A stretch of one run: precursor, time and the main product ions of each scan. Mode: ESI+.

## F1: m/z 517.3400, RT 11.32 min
#m/z (Th)  Abund
72.085  6
84.048  24
86.100  100
95.089  7
102.059  16
154.164  11
185.170  17
199.188  27
201.129  32
227.183  10
240.239  8
328.199  8
403.270  18
441.323  15
473.344  6
485.315  16
486.317  6
517.342  39

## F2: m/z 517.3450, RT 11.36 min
#m/z (Th)  Abund
84.048  21
86.101  69
102.058  9
130.056  6
183.119  6
185.171  8
199.187  15
201.129  24
213.166  5
227.182  7
229.122  7
403.273  32
441.326  12
455.341  11
473.353  12
485.315  16
499.332  12
517.342  100

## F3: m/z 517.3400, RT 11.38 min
#m/z (Th)  Abund
84.049  14
86.101  61
102.060  8
154.163  7
183.119  7
185.169  7
199.187  19
201.129  18
227.183  8
403.272  31
404.277  13
441.325  9
455.339  15
473.351  12
474.352  6
485.317  19
499.331  13
517.342  100

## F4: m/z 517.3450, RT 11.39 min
#m/z (Th)  Abund
84.048  14
86.101  47
95.089  4
102.060  8
154.165  8
185.168  4
199.188  17
201.129  16
227.184  7
328.197  4
403.273  27
404.273  10
441.322  9
455.341  9
473.351  7
485.317  15
499.328  7
517.343  100

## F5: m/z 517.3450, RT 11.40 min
#m/z (Th)  Abund
84.049  20
86.101  57
102.059  12
121.106  6
154.164  7
183.119  6
185.173  8
199.187  20
201.130  20
227.184  6
229.129  5
403.274  27
441.324  9
455.333  13
456.353  6
485.316  17
499.331  9
517.342  100

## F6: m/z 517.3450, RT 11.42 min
#m/z (Th)  Abund
72.087  6
84.048  23
86.101  85
102.061  10
152.107  6
154.167  13
185.169  6
199.187  24
201.132  23
227.184  13
229.126  8
328.194  11
403.273  28
455.347  14
473.353  13
485.313  10
499.333  14
517.342  100

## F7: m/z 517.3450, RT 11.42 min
#m/z (Th)  Abund
84.049  36
86.100  95
87.104  11
95.088  11
102.060  20
109.109  10
130.055  12
199.186  39
201.132  34
227.182  21
403.272  30
441.326  11
455.339  11
473.354  12
474.360  11
485.314  14
499.324  13
517.340  100

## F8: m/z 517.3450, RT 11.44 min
#m/z (Th)  Abund
72.086  15
83.087  6
84.049  23
86.101  100
102.059  19
130.057  8
154.162  9
183.120  7
185.170  11
199.188  14
201.133  19
226.230  8
227.187  16
370.284  9
403.270  13
441.320  12
455.342  8
517.346  36

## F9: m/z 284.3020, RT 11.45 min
#m/z (Th)  Abund
69.077  1
71.088  1
72.048  10
81.075  2
83.090  1
85.106  2
87.073  2
95.092  1
100.079  6
102.096  10
103.098  1
114.096  1
116.112  16
117.116  1
130.129  4
144.143  2
146.153  1
284.304  100

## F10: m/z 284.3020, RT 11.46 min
#m/z (Th)  Abund
69.069  1
71.089  1
72.048  12
81.075  1
85.105  1
88.080  1
95.090  1
100.080  7
102.096  9
114.097  1
116.112  14
117.114  1
121.103  1
130.128  7
144.143  1
186.189  1
284.303  100

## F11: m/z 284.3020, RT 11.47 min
#m/z (Th)  Abund
71.088  2
72.048  11
81.072  1
85.105  1
86.098  1
95.089  1
100.080  8
101.089  1
102.096  12
114.096  2
116.111  17
117.114  1
130.127  7
131.131  1
144.145  2
158.154  1
172.175  1
284.303  100

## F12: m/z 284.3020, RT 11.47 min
#m/z (Th)  Abund
71.089  1
72.048  12
81.074  1
83.089  1
85.106  1
87.073  1
95.090  2
100.080  7
101.084  1
102.096  10
114.096  1
116.112  18
117.115  1
130.128  5
144.141  2
158.159  1
170.156  1
284.304  100

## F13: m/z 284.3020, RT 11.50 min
#m/z (Th)  Abund
71.091  1
72.048  8
81.074  1
85.105  1
87.073  1
88.079  2
95.089  1
100.080  6
102.095  8
114.095  1
116.111  15
117.116  1
130.127  9
142.126  1
144.143  2
172.174  1
284.304  100

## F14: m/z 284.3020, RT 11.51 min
#m/z (Th)  Abund
71.091  1
72.048  8
81.074  1
85.106  1
87.074  1
88.082  1
95.090  2
100.080  7
102.096  8
103.098  1
116.112  11
117.111  1
130.128  6
131.132  1
142.129  1
144.143  1
158.159  1
284.303  100

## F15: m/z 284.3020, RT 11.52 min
#m/z (Th)  Abund
71.090  2
72.048  10
81.075  2
85.068  1
85.107  1
87.071  1
88.079  1
95.091  1
100.080  5
102.096  7
116.112  13
117.115  1
130.128  5
131.133  1
144.145  2
158.160  1
284.304  100

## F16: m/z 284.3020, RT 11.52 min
#m/z (Th)  Abund
71.090  2
72.047  6
73.048  1
79.060  1
85.106  1
87.073  1
88.077  1
95.087  1
100.080  8
102.096  9
116.111  11
117.115  1
130.126  7
138.955  1
144.145  2
158.158  1
200.201  1
284.304  100

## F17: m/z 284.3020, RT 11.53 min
#m/z (Th)  Abund
72.049  6
79.057  1
85.105  1
87.071  1
88.081  5
95.089  3
97.103  1
100.080  6
102.095  7
114.095  2
116.112  23
130.128  6
135.120  1
144.138  1
145.146  1
186.196  1
216.195  1
284.303  100

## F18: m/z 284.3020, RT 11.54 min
#m/z (Th)  Abund
70.071  4
71.090  2
72.048  9
81.073  1
85.106  3
100.081  5
102.095  11
103.100  1
106.092  3
116.111  12
117.115  1
130.127  6
142.128  1
144.144  4
148.096  2
170.158  2
196.114  1
284.304  100

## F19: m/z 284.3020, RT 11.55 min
#m/z (Th)  Abund
70.068  3
71.088  1
72.049  9
73.055  1
81.076  1
87.075  1
88.079  4
95.090  4
100.076  7
102.095  11
106.089  4
116.111  21
119.089  1
124.085  1
128.062  1
130.127  5
144.143  1
284.302  100

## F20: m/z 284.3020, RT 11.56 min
#m/z (Th)  Abund
72.048  11
85.106  3
88.080  4
91.062  2
100.080  8
102.094  7
106.086  4
114.096  1
116.111  17
117.118  2
119.066  1
138.960  2
144.146  2
156.967  2
203.097  2
259.189  1
278.925  4
284.304  100

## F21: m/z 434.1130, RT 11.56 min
#m/z (Th)  Abund
141.983  14
165.983  4
183.994  4
224.968  7
248.966  6
252.960  3
266.978  14
292.985  10
305.991  6
306.998  7
320.006  4
350.092  15
374.090  14
375.092  3
376.072  20
392.102  100
393.106  21
394.099  10

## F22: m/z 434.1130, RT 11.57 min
#m/z (Th)  Abund
141.983  11
165.984  3
183.994  6
224.967  8
248.967  5
266.979  13
292.983  12
293.987  4
305.992  6
306.997  6
320.008  5
350.092  17
374.089  15
376.072  18
377.071  4
392.102  100
393.105  22
394.099  10

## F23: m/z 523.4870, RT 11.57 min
#m/z (Th)  Abund
81.073  20
84.050  26
85.103  13
86.100  100
87.106  11
95.090  72
109.106  31
123.120  17
135.118  12
154.163  10
183.122  13
199.189  65
201.127  43
342.214  17
343.267  10
368.915  10
482.047  11
500.040  15

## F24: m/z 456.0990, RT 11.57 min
#m/z (Th)  Abund
88.957  3
93.074  3
116.058  3
116.084  2
121.032  3
133.109  3
170.999  3
171.085  3
175.112  3
191.110  10
210.009  5
245.073  2
254.248  2
277.157  2
301.194  2
307.125  3
333.006  4
456.100  100

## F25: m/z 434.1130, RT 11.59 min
#m/z (Th)  Abund
141.983  13
165.982  4
183.995  4
224.967  7
248.969  4
266.979  14
292.982  10
293.989  4
305.991  8
306.996  7
320.004  4
350.090  18
374.090  15
375.095  4
376.072  19
392.102  100
393.105  20
394.099  12

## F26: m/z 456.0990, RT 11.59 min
#m/z (Th)  Abund
78.988  3
105.075  9
106.090  3
153.119  3
171.131  3
172.120  3
179.109  5
277.229  3
281.109  4
308.215  3
328.902  3
334.265  3
360.864  5
372.080  3
384.898  3
411.293  3
446.136  3
456.093  100

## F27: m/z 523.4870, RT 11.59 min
#m/z (Th)  Abund
71.087  12
81.075  19
83.093  22
84.043  17
84.051  18
85.106  15
86.100  100
95.089  63
109.105  38
166.093  12
199.187  20
200.187  17
201.132  27
229.127  11
230.122  14
342.213  13
342.269  17
482.032  16

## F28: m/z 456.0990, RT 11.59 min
#m/z (Th)  Abund
89.029  5
126.005  5
149.102  10
183.120  4
199.173  5
223.128  5
223.972  4
231.248  5
234.956  5
291.068  18
291.284  5
328.904  8
342.908  5
350.107  5
371.027  7
419.328  13
439.127  9
456.097  100

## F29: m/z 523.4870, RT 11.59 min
#m/z (Th)  Abund
67.055  14
81.073  49
83.091  22
84.050  18
85.102  18
86.100  100
95.090  45
102.058  40
109.105  39
123.119  11
130.054  13
183.116  19
199.188  68
201.129  29
227.183  14
229.124  11
324.258  10
482.036  14

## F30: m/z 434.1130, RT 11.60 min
#m/z (Th)  Abund
141.983  13
183.994  4
224.967  7
248.969  6
264.987  4
266.980  14
291.004  4
291.974  3
292.984  12
305.991  7
306.997  8
320.005  4
350.091  16
374.092  13
376.072  15
392.102  100
393.105  21
394.100  14

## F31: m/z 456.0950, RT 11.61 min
#m/z (Th)  Abund
86.101  6
93.074  4
116.058  9
120.977  4
125.066  4
135.125  3
153.028  6
172.128  4
186.228  4
187.121  3
219.084  4
292.018  11
299.177  6
372.071  4
386.347  4
395.906  4
421.313  4
456.096  100

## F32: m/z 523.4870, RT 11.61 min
#m/z (Th)  Abund
69.072  8
79.054  16
81.075  11
84.049  10
86.100  100
95.090  35
109.109  8
123.122  8
170.127  13
197.130  6
199.188  28
201.129  20
299.021  14
306.015  8
341.909  7
370.270  7
482.040  15
484.035  9

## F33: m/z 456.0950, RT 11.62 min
#m/z (Th)  Abund
94.070  5
107.089  2
137.100  10
149.106  2
248.987  3
255.124  2
267.037  2
277.238  2
288.881  4
289.107  6
295.996  3
297.139  2
322.234  3
345.169  5
415.298  2
418.205  2
439.078  2
456.097  100

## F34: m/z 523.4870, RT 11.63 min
#m/z (Th)  Abund
67.056  19
79.060  20
81.070  26
83.093  21
84.049  15
86.100  100
95.090  43
97.105  15
109.108  34
111.122  15
123.128  12
149.137  14
154.166  12
170.121  15
199.188  46
201.133  25
227.182  37
482.029  15

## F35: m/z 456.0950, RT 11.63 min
#m/z (Th)  Abund
88.080  3
91.060  4
105.078  4
109.103  3
119.085  5
137.139  3
199.192  3
202.076  3
239.053  3
288.890  4
289.112  7
355.866  3
395.169  5
401.228  6
415.215  6
417.108  4
437.366  3
456.094  100

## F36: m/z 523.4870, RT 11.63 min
#m/z (Th)  Abund
69.075  15
81.073  31
84.049  34
85.105  29
86.101  100
95.082  19
95.090  74
97.103  29
102.056  13
109.106  35
121.109  13
199.188  71
201.134  18
215.140  16
227.183  18
240.241  14
296.336  15
482.037  20

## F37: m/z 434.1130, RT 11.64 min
#m/z (Th)  Abund
141.983  13
165.982  4
183.994  5
224.967  7
248.967  5
266.980  15
292.983  11
305.989  8
306.998  6
320.007  4
350.091  19
351.095  4
374.091  16
376.073  17
377.075  4
392.102  100
393.106  20
394.100  14

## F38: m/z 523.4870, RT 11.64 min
#m/z (Th)  Abund
67.056  15
69.074  15
81.073  16
83.089  10
84.049  38
86.100  100
95.090  61
102.060  28
123.121  11
154.167  25
183.121  10
199.188  53
213.170  11
215.152  22
227.182  31
229.122  17
240.242  13
270.328  11

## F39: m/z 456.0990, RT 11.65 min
#m/z (Th)  Abund
95.086  2
98.082  5
111.049  4
119.121  4
121.071  2
137.004  3
141.007  2
156.101  3
193.128  2
289.100  12
289.121  3
289.181  6
345.170  6
401.213  14
401.242  3
414.081  3
448.533  4
456.102  100

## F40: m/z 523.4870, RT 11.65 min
#m/z (Th)  Abund
69.074  14
81.075  31
83.088  17
84.049  40
86.100  100
93.074  13
95.088  47
102.059  31
109.111  13
154.160  21
183.119  15
199.186  39
201.127  38
215.143  54
216.134  14
227.178  19
267.252  18
342.207  14

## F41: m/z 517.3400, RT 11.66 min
#m/z (Th)  Abund
84.048  9
86.101  19
148.054  4
149.063  4
199.190  8
201.131  8
218.128  4
227.187  3
370.261  4
403.274  22
404.268  4
441.327  17
473.353  18
474.357  5
485.315  19
487.326  4
499.334  4
517.341  100

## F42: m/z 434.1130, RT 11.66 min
#m/z (Th)  Abund
141.983  12
183.994  6
224.967  8
248.967  5
266.980  13
291.003  3
292.983  11
293.989  3
305.991  7
306.998  8
320.007  5
350.091  15
374.092  15
375.095  4
376.072  20
392.102  100
393.104  23
394.100  14

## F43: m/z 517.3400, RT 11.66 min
#m/z (Th)  Abund
84.050  12
86.100  24
87.102  6
102.059  5
145.105  4
199.187  8
201.129  10
403.274  17
441.326  14
442.332  5
455.349  6
473.353  20
474.357  4
485.318  21
486.312  4
487.312  5
499.325  6
517.341  100

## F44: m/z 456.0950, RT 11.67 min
#m/z (Th)  Abund
81.071  3
95.083  7
105.072  3
158.081  3
169.103  3
193.116  3
210.006  3
253.115  3
289.105  7
289.137  3
290.107  3
292.097  4
346.172  3
407.225  3
414.092  3
415.073  7
421.341  4
456.097  100

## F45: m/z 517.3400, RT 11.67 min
#m/z (Th)  Abund
84.050  8
86.100  41
102.059  5
130.052  5
185.176  5
199.184  12
201.130  13
227.182  7
403.271  18
404.272  5
441.324  11
442.322  4
473.347  12
474.361  4
485.312  22
486.320  7
499.325  5
517.343  100

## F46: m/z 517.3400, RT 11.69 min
#m/z (Th)  Abund
72.084  7
84.048  28
86.100  100
102.059  18
130.055  9
154.164  11
183.120  11
185.173  11
199.189  27
200.191  6
201.129  33
213.164  6
227.183  12
403.271  12
441.323  7
455.336  6
485.310  14
517.343  62

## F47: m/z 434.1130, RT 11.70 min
#m/z (Th)  Abund
141.982  14
165.983  4
183.994  5
224.967  8
248.968  6
266.980  15
291.973  4
292.983  12
293.988  4
305.988  6
306.996  6
320.005  3
350.090  20
374.091  15
376.073  19
392.102  100
393.104  23
394.100  12

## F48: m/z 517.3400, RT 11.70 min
#m/z (Th)  Abund
72.085  11
84.048  23
86.100  100
93.072  6
102.059  14
154.165  6
183.119  10
185.171  10
199.187  27
201.131  23
202.127  6
215.110  6
227.185  14
229.125  6
352.259  6
403.271  8
485.315  5
517.341  39

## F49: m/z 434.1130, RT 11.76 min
#m/z (Th)  Abund
141.983  16
165.983  5
183.995  5
224.967  10
248.968  6
266.980  15
292.982  14
293.987  4
305.991  7
306.998  9
320.007  4
350.090  19
351.094  4
374.091  18
376.073  21
392.102  100
393.105  21
394.100  13

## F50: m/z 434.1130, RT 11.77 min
#m/z (Th)  Abund
141.983  16
165.984  4
183.994  6
224.967  10
248.969  6
266.979  15
291.000  4
292.984  14
293.987  4
305.991  7
306.997  7
320.006  4
350.091  22
374.091  17
376.072  19
392.102  100
393.105  23
394.099  12

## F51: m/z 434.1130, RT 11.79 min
#m/z (Th)  Abund
141.983  15
183.995  6
224.968  9
248.968  6
266.979  17
291.003  5
291.976  4
292.984  14
293.986  4
305.991  8
306.998  8
350.090  19
374.091  18
375.092  4
376.072  19
392.102  100
393.105  23
394.099  13

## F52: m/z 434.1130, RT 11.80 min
#m/z (Th)  Abund
141.983  16
165.983  4
183.993  4
224.968  9
248.969  5
266.980  17
291.002  4
292.984  13
293.989  5
305.990  8
306.997  9
320.005  5
350.091  19
374.091  16
376.073  21
392.102  100
393.105  23
394.100  14

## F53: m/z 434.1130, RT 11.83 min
#m/z (Th)  Abund
141.983  14
165.984  5
183.994  6
224.968  10
248.969  7
266.980  15
291.001  4
292.984  12
293.988  5
305.991  7
306.996  7
320.007  4
350.090  20
374.090  18
376.073  20
392.102  100
393.104  21
394.100  13

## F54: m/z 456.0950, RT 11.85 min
#m/z (Th)  Abund
83.092  4
85.108  3
100.078  2
109.110  2
131.090  4
133.058  2
142.082  4
158.107  3
171.083  2
182.102  4
184.126  4
248.173  3
290.024  2
305.985  4
372.074  2
414.078  10
440.338  4
456.095  100

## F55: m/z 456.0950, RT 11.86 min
#m/z (Th)  Abund
91.055  5
95.084  3
105.071  2
109.036  3
109.068  6
163.107  3
171.081  4
203.011  3
287.042  3
298.080  2
301.916  2
372.066  3
415.110  3
421.518  3
428.090  3
438.427  3
443.125  3
456.096  100

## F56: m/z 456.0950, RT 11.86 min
#m/z (Th)  Abund
55.057  3
91.059  3
93.077  3
95.095  3
118.076  5
124.096  3
160.125  4
172.124  3
187.156  2
208.086  4
238.975  3
240.234  2
244.006  3
283.263  8
312.128  2
328.918  3
392.077  3
456.095  100

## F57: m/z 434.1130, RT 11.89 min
#m/z (Th)  Abund
141.983  15
165.983  4
183.994  5
224.967  10
248.968  5
266.980  18
291.002  3
292.983  13
293.987  4
305.992  8
306.998  8
320.007  3
350.090  22
374.091  17
376.073  19
392.102  100
393.106  23
394.098  14

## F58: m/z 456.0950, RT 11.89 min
#m/z (Th)  Abund
97.034  2
124.126  3
132.100  4
135.120  2
164.120  2
172.175  2
177.127  4
212.034  6
213.181  6
248.221  2
249.176  3
328.981  3
366.269  2
372.089  3
373.247  4
413.076  3
414.079  5
456.096  100

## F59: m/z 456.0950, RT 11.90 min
#m/z (Th)  Abund
107.061  4
125.029  4
130.070  5
130.086  4
141.017  7
146.079  4
149.036  4
151.095  9
163.156  4
166.126  4
173.140  5
178.071  9
258.181  5
328.987  4
342.213  4
369.249  5
414.058  4
456.094  100

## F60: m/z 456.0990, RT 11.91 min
#m/z (Th)  Abund
98.029  50
100.929  24
105.073  26
107.088  27
118.056  26
129.063  40
155.071  31
160.081  41
163.150  45
169.974  36
171.131  28
173.146  27
177.131  23
194.103  38
230.261  33
272.138  35
345.046  27
412.281  100

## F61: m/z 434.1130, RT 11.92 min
#m/z (Th)  Abund
141.983  19
183.994  6
224.968  9
248.968  7
266.979  16
291.002  4
292.984  16
293.989  5
305.991  8
306.998  8
320.009  5
350.091  22
351.094  4
374.091  18
376.072  24
392.102  100
393.105  25
394.100  15

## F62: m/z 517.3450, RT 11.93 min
#m/z (Th)  Abund
86.101  33
154.166  8
165.060  15
201.133  12
213.174  10
226.144  8
265.031  11
281.066  10
291.181  12
403.265  53
404.278  10
441.325  21
441.344  20
442.349  12
474.220  8
485.314  53
486.309  22
517.344  100

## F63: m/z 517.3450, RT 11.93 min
#m/z (Th)  Abund
77.042  8
83.055  5
86.099  27
102.060  11
107.093  6
133.102  7
165.059  17
199.188  9
201.128  9
241.073  6
252.968  6
284.206  14
370.258  13
403.270  45
441.325  29
485.317  32
486.322  15
517.341  100

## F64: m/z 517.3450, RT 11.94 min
#m/z (Th)  Abund
84.045  8
86.101  17
102.059  11
165.057  19
173.139  6
199.184  10
201.128  11
291.184  9
392.097  6
403.271  22
404.265  8
441.327  33
442.322  8
473.343  6
474.337  6
485.311  35
486.321  7
517.346  100

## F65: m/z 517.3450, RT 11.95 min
#m/z (Th)  Abund
84.048  12
86.101  18
93.074  7
165.059  11
201.127  7
291.180  13
392.067  18
403.271  26
404.281  6
441.326  48
442.324  12
443.324  6
454.364  6
473.350  13
485.307  46
486.319  14
487.326  7
517.342  100

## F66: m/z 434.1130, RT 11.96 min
#m/z (Th)  Abund
141.983  17
165.984  4
183.995  7
224.969  9
248.968  6
266.979  16
291.003  4
292.984  15
293.988  6
305.991  8
306.998  9
320.008  5
350.091  22
374.091  16
376.073  19
392.103  100
393.104  23
394.100  14

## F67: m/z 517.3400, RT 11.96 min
#m/z (Th)  Abund
84.048  6
86.102  26
102.054  6
165.064  6
199.188  13
201.132  10
250.977  5
351.220  5
403.274  45
430.170  5
441.327  26
442.332  26
473.352  13
474.351  6
475.357  5
485.317  37
486.321  13
517.343  100

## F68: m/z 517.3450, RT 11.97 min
#m/z (Th)  Abund
72.084  5
84.050  6
86.100  22
165.059  6
165.072  5
199.187  11
201.127  12
227.188  6
291.184  5
403.273  27
404.268  6
441.325  33
442.324  8
443.315  5
473.356  16
485.312  54
486.322  13
517.340  100

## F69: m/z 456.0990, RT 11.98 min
#m/z (Th)  Abund
127.067  5
127.115  5
131.988  11
139.064  4
154.027  4
172.122  6
185.191  4
186.094  11
207.013  5
211.149  4
256.216  9
269.152  13
283.170  5
311.960  6
315.240  5
401.994  5
414.144  5
456.095  100

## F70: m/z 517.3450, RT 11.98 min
#m/z (Th)  Abund
84.052  7
86.099  15
91.057  9
107.089  4
130.053  5
154.167  5
165.059  9
199.185  4
201.127  7
216.150  4
361.248  4
403.272  29
404.274  9
441.320  24
473.353  8
485.312  32
486.320  14
517.342  100

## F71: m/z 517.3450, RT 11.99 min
#m/z (Th)  Abund
79.060  6
84.046  6
86.101  22
102.064  9
130.057  6
165.055  8
199.186  14
213.149  10
217.133  8
291.180  7
403.273  42
441.323  32
442.323  28
473.331  5
473.350  17
485.315  50
486.316  11
517.343  100

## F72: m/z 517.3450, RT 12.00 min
#m/z (Th)  Abund
84.048  7
86.100  41
97.105  9
165.054  13
199.192  7
200.194  8
227.180  10
235.842  7
246.296  7
281.061  19
291.180  13
403.271  55
404.270  11
441.324  43
442.308  10
473.348  14
485.313  43
517.342  100

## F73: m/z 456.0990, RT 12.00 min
#m/z (Th)  Abund
95.091  11
98.008  9
111.089  7
166.036  6
212.031  10
229.135  6
249.199  5
257.239  7
270.929  7
293.983  23
317.687  8
328.141  5
328.179  5
358.348  6
386.097  6
398.975  6
414.081  15
456.096  100

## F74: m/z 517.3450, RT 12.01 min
#m/z (Th)  Abund
83.088  14
84.048  11
86.101  19
91.060  16
102.060  26
130.051  15
154.163  10
165.061  27
199.192  9
265.030  12
305.998  9
403.272  36
404.283  17
441.323  29
485.316  47
486.322  26
488.346  12
517.341  100
